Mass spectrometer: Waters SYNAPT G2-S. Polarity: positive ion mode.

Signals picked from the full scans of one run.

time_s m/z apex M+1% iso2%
37 100.932 3.1e2 - -
37 179.918 2.7e2 - -
37 429.236 2.1e2 - -
37 347.815 1.9e2 - -
37 280.869 1.5e2 - -
37 114.960 1.5e2 - -
37 98.985 1.4e2 - -
37 197.898 1.0e2 - -
37 112.052 9.3e1 - -
38 277.444 1.7e2 - -
38 296.845 1.4e2 - -
41 96.938 1.4e2 - -
41 200.146 1.2e2 - -
41 152.904 5.3e1 - -
41 172.976 2.3e2 - -
41 197.127 1.0e2 - -
42 112.956 2.6e2 - -
42 223.907 2.0e2 - -
42 257.851 1.2e2 - -
43 137.964 3.1e2 - -
43 307.856 2.2e2 - -
43 192.938 1.9e2 - -
43 218.870 1.7e2 - -
43 158.960 1.7e2 - -
43 181.108 1.3e2 - -
43 276.886 9.3e1 - -
44 138.972 2.0e2 - -
44 136.921 1.5e2 - -
44 278.835 8.7e1 - -
45 140.995 1.9e2 - -
45 222.959 1.6e2 - -
45 242.887 1.3e2 - -
45 201.890 1.0e2 - -
46 167.917 2.5e2 - -
46 126.987 1.7e2 - -
46 140.958 1.1e2 - -
46 88.981 1.1e2 - -
46 116.029 1.0e2 - -
46 259.896 8.1e1 - -
47 171.149 3.0e2 - -
47 156.041 2.4e2 - -
47 161.098 1.5e2 - -
47 154.983 1.5e2 - -
47 277.883 1.4e2 - -
47 413.265 1.3e2 - -
47 183.922 1.2e2 - -
48 140.963 1.5e2 - -
48 151.924 2.8e2 - -
48 194.935 1.8e2 - -
48 175.918 1.4e2 - -
49 109.969 1.5e2 - -
49 145.954 1.2e2 - -
49 259.890 9.0e1 - -
50 213.887 3.0e2 - -
50 149.023 2.0e2 - -
50 194.117 1.3e2 - -
50 105.033 1.0e2 - -
50 245.891 9.7e1 - -
50 70.942 9.5e1 - -
52 90.976 1.6e2 - -
52 309.850 1.4e2 - -
52 140.966 1.3e2 - -
52 263.864 1.3e2 - -
52 93.974 1.2e2 - -
52 173.078 1.1e2 - -
54 236.937 1.9e2 - -
54 260.935 1.5e2 - -
54 223.902 1.3e2 - -
54 140.974 8.6e1 - -
55 92.967 1.8e2 - -
55 199.179 1.6e2 - -
55 331.836 1.4e2 - -
55 222.960 1.2e2 - -
55 209.932 1.8e2 - -
55 202.895 1.1e2 - -
56 184.884 4.1e2 - -
56 190.936 2.7e2 - -
56 134.942 2.4e2 - -
56 186.900 1.8e2 - -
56 179.924 1.6e2 - -
56 263.890 7.9e1 - -
57 192.940 3.0e2 - -
57 247.889 2.7e2 - -
57 82.014 2.5e2 - -
57 112.006 2.5e2 - -
57 275.889 1.7e2 - -
57 96.972 1.5e2 - -
57 215.915 1.5e2 - -
57 264.897 1.3e2 - -
57 149.953 1.2e2 - -
57 161.978 8.2e1 - -
57 280.870 8.1e1 - -
58 125.986 3.5e2 - -
58 279.863 3.4e2 - -
58 66.019 3.2e2 - -
58 68.982 2.9e2 - -
58 217.935 1.9e2 - -
58 219.933 1.8e2 - -
58 141.002 1.7e2 - -
58 302.818 1.7e2 - -
58 263.868 1.6e2 - -
58 212.917 1.3e2 - -
58 177.958 1.3e2 - -
58 242.881 1.1e2 - -
59 198.940 5.1e2 - -
59 127.979 4.8e2 - -
59 201.886 4.3e2 - -
59 112.967 1.6e2 - -
59 347.813 1.6e2 - -
59 145.035 1.4e2 - -
60 250.953 3.1e2 - -
60 258.887 3.0e2 - -
60 233.912 1.0e2 - -
61 301.073 3.3e2 - -
61 130.966 2.1e2 - -
61 253.898 1.8e2 - -
61 182.903 1.2e2 - -
62 179.029 3.3e2 - -
62 175.956 3.0e2 - -
62 397.289 2.4e2 - -
63 256.974 4.9e2 - -
63 282.902 3.1e2 - -
63 195.003 2.7e2 - -
63 266.929 2.6e2 - -
63 141.109 2.1e2 - -
63 191.935 1.5e2 - -
63 345.025 3.8e2 - -
63 293.011 3.7e2 - -
63 227.969 3.0e2 - -
63 386.930 1.9e2 - -
63 168.074 9.9e1 - -
63 249.886 9.2e1 - -
65 220.932 2.2e2 - -
65 269.874 1.5e2 - -
65 305.915 1.2e2 - -
66 256.971 5.0e2 - -
66 202.927 1.3e2 - -
66 361.000 1.2e2 - -
66 208.935 2.0e2 - -
66 152.945 1.9e2 - -
67 156.120 3.1e2 - -
67 166.958 2.9e2 - -
67 213.166 2.5e2 - -
67 131.950 1.9e2 - -
67 157.104 1.7e2 - -
67 236.935 1.1e2 - -
68 272.946 2.0e2 - -
68 194.117 1.8e2 - -
68 105.954 1.7e2 - -
68 144.982 1.5e2 - -
69 190.937 2.6e2 - -
69 218.926 1.6e2 - -
70 151.922 3.2e2 - -
70 138.970 1.8e2 - -
70 118.086 1.3e2 - -
70 295.838 1.3e2 - -
70 201.921 1.2e2 - -
70 186.903 1.2e2 - -
71 98.970 3.3e2 - -
71 190.931 2.6e2 - -
72 219.933 3.0e2 - -
72 156.041 1.8e2 - -
72 138.989 1.5e2 - -
72 101.940 1.2e2 - -
73 170.975 3.0e2 - -
73 103.955 2.2e2 - -
73 184.993 1.8e2 - -
73 193.917 1.5e2 - -
73 303.886 8.8e1 - -
73 186.940 6.7e1 - -
74 124.956 2.7e2 - -
74 209.981 2.4e2 - -
74 223.905 2.3e2 - -
74 140.968 2.0e2 - -
74 296.903 1.9e2 - -
74 222.958 1.8e2 - -
74 413.266 1.6e2 - -
74 56.943 1.3e2 - -
74 168.955 1.1e2 - -
74 130.007 8.0e1 - -
74 139.989 3.6e2 - -
74 170.978 2.8e2 - -
74 92.966 2.0e2 - -
74 140.068 1.7e2 - -
74 166.958 1.6e2 - -
74 171.147 1.6e2 - -
74 178.908 1.0e2 - -
74 140.998 8.4e1 - -
74 363.788 7.4e1 - -
75 268.909 4.8e2 - -
75 95.973 3.7e2 - -
75 173.869 1.6e2 - -
75 189.935 1.1e2 - -
78 181.932 3.2e2 - -
78 116.976 2.1e2 - -
78 141.934 1.4e2 - -
78 156.962 1.1e2 - -
78 136.061 4.2e2 - -
78 217.859 2.4e2 - -
78 309.935 1.7e2 - -
78 101.964 1.6e2 - -
78 208.912 8.5e1 - -
80 250.895 2.0e2 - -
80 183.920 1.2e2 - -
81 139.050 2.9e2 - -
81 262.861 1.5e2 - -
81 186.940 6.7e1 - -
82 114.966 4.0e2 - -
82 201.887 2.2e2 - -
82 194.937 1.7e2 - -
82 191.916 1.7e2 - -
82 98.973 1.6e2 - -
82 121.039 9.1e1 - -
83 94.966 3.1e2 - -
83 134.942 2.1e2 - -
83 191.142 1.6e2 - -
83 228.230 1.6e2 - -
83 172.976 1.6e2 - -
84 214.918 2.3e2 - -
84 201.863 1.6e2 - -
84 133.926 1.5e2 - -
84 140.964 1.4e2 - -
84 116.028 1.4e2 - -
85 154.989 1.7e2 - -
85 109.969 1.6e2 - -
85 175.919 1.4e2 - -
85 153.911 8.8e1 - -
85 150.913 2.0e2 - -
85 135.992 2.0e2 - -
85 192.942 1.8e2 - -
85 93.001 1.1e2 - -
85 182.984 9.9e1 - -
85 163.039 9.1e1 - -
86 218.865 3.6e2 - -
86 149.023 1.8e2 - -
86 96.972 1.6e2 - -
86 222.960 1.4e2 - -
86 112.956 1.3e2 - -
87 182.962 3.3e2 - -
87 93.974 1.6e2 - -
87 115.007 1.1e2 - -
87 105.962 8.0e1 - -
88 181.935 2.1e2 - -
88 144.982 1.9e2 - -
88 156.891 1.3e2 - -
88 117.933 1.1e2 - -
90 192.947 4.8e2 - -
90 191.938 4.2e2 - -
90 190.934 3.0e2 - -
90 219.935 2.1e2 - -
90 152.903 1.7e2 - -
90 152.056 1.1e2 - -
91 307.859 1.8e2 - -
91 301.074 1.7e2 - -
91 295.835 1.1e2 - -
91 158.962 8.9e1 - -
92 194.117 3.3e2 - -
92 236.937 3.1e2 - -
92 161.011 2.1e2 - -
92 176.981 1.4e2 - -
92 126.987 9.8e1 - -
92 167.917 9.5e1 - -
92 198.901 7.8e1 - -
93 138.972 3.0e2 - -
93 217.859 2.4e2 - -
93 154.981 2.1e2 - -
93 182.933 1.3e2 - -
93 210.930 1.2e2 - -
93 247.891 1.1e2 - -
93 177.957 8.6e1 - -
94 155.974 1.7e2 - -
94 193.906 1.5e2 - -
94 243.884 7.5e1 - -
95 104.009 3.6e2 - -
95 140.965 2.3e2 - -
95 184.885 2.2e2 - -
96 195.912 4.0e2 - -
96 194.908 1.7e2 - -
96 392.815 8.0e1 - -
96 179.106 7.9e1 - -
96 179.062 7.5e1 - -
97 171.148 2.5e2 - -
97 126.973 2.4e2 - -
97 429.238 1.9e2 - -
97 179.927 1.4e2 - -
97 261.908 1.3e2 - -
97 138.987 1.1e2 - -
97 102.955 1.1e2 - -
97 309.936 9.8e1 - -
97 245.882 7.5e1 - -
97 295.838 1.7e2 - -
97 152.980 1.0e2 - -
98 258.884 3.6e2 - -
98 111.968 3.2e2 - -
98 156.041 2.6e2 - -
98 114.971 2.2e2 - -
98 189.937 2.1e2 - -
98 175.919 1.8e2 - -
98 86.953 1.7e2 - -
98 150.913 1.7e2 - -
98 196.000 1.4e2 - -
98 130.007 1.1e2 - -
98 258.891 9.6e1 - -
98 89.939 7.6e1 - -
99 222.958 1.6e2 - -
99 192.935 9.4e1 - -
99 280.866 7.5e1 - -
100 183.112 3.0e2 - -
100 100.932 2.7e2 - -
100 102.015 1.9e2 - -
100 103.956 1.3e2 - -
100 115.980 1.0e2 - -
102 307.863 1.2e2 - -
104 141.983 3.3e2 - -
104 152.058 2.2e2 - -
104 140.962 1.7e2 - -
104 162.937 1.3e2 - -
104 159.968 1.2e2 - -
104 114.984 6.3e1 - -
104 125.985 2.2e2 - -
104 207.984 1.7e2 - -
104 173.869 1.2e2 - -
104 135.991 9.5e1 - -
104 153.912 9.3e1 - -
105 263.861 1.8e2 - -
105 136.075 1.3e2 - -
106 99.969 2.5e2 - -
106 413.262 1.4e2 - -
106 179.916 1.2e2 - -
107 242.887 1.9e2 - -
107 124.972 1.4e2 - -
107 101.939 1.2e2 - -
107 229.861 1.1e2 - -
108 190.938 3.3e2 - -
108 192.949 2.4e2 - -
108 191.143 1.6e2 - -
108 161.095 1.6e2 - -
110 100.932 3.3e2 - -
110 133.927 1.5e2 - -
110 155.973 1.2e2 - -
110 209.982 1.1e2 - -
110 138.964 1.0e2 - -
110 70.942 7.8e1 - -
111 131.929 3.4e2 - -
111 192.939 1.8e2 - -
111 96.972 1.5e2 - -
111 158.002 6.9e1 - -
112 136.061 2.6e2 - -
112 213.887 2.4e2 - -
112 154.982 1.7e2 - -
112 166.958 1.7e2 - -
112 152.979 1.3e2 - -
113 141.001 2.0e2 - -
113 158.960 1.5e2 - -
113 275.887 1.0e2 - -
113 309.938 1.0e2 - -
113 112.973 9.9e1 - -
113 179.926 5.8e1 - -
115 172.976 1.8e2 - -
115 136.921 1.7e2 - -
115 140.996 1.5e2 - -
115 140.965 1.4e2 - -
115 130.008 1.2e2 - -
115 110.009 1.1e2 - -
115 408.810 6.9e1 - -
116 197.129 1.8e2 - -
116 218.927 1.7e2 - -
116 173.079 1.7e2 - -
116 88.015 1.5e2 - -
116 193.906 1.4e2 - -
116 92.966 1.3e2 - -
116 202.893 1.2e2 - -
116 363.789 9.4e1 - -
117 156.890 1.3e2 - -
117 185.893 7.7e1 - -
118 214.918 2.7e2 - -
118 112.955 1.8e2 - -
118 98.985 1.7e2 - -
118 127.955 1.6e2 - -
118 56.943 8.7e1 - -
118 116.976 2.6e2 - -
118 301.074 1.9e2 - -
118 101.964 1.8e2 - -
118 114.972 1.8e2 - -
118 189.935 1.6e2 - -
118 190.939 1.5e2 - -
118 150.915 1.4e2 - -
118 105.033 1.1e2 - -
118 370.821 9.8e1 - -
118 210.934 8.9e1 - -
119 142.960 2.3e2 - -
119 318.791 1.1e2 - -
120 201.886 2.5e2 - -
120 413.264 1.5e2 - -
120 207.984 1.4e2 - -
120 186.900 1.3e2 - -
120 122.059 1.2e2 - -
120 309.852 7.3e1 - -
121 139.963 2.4e2 - -
122 126.987 2.1e2 - -
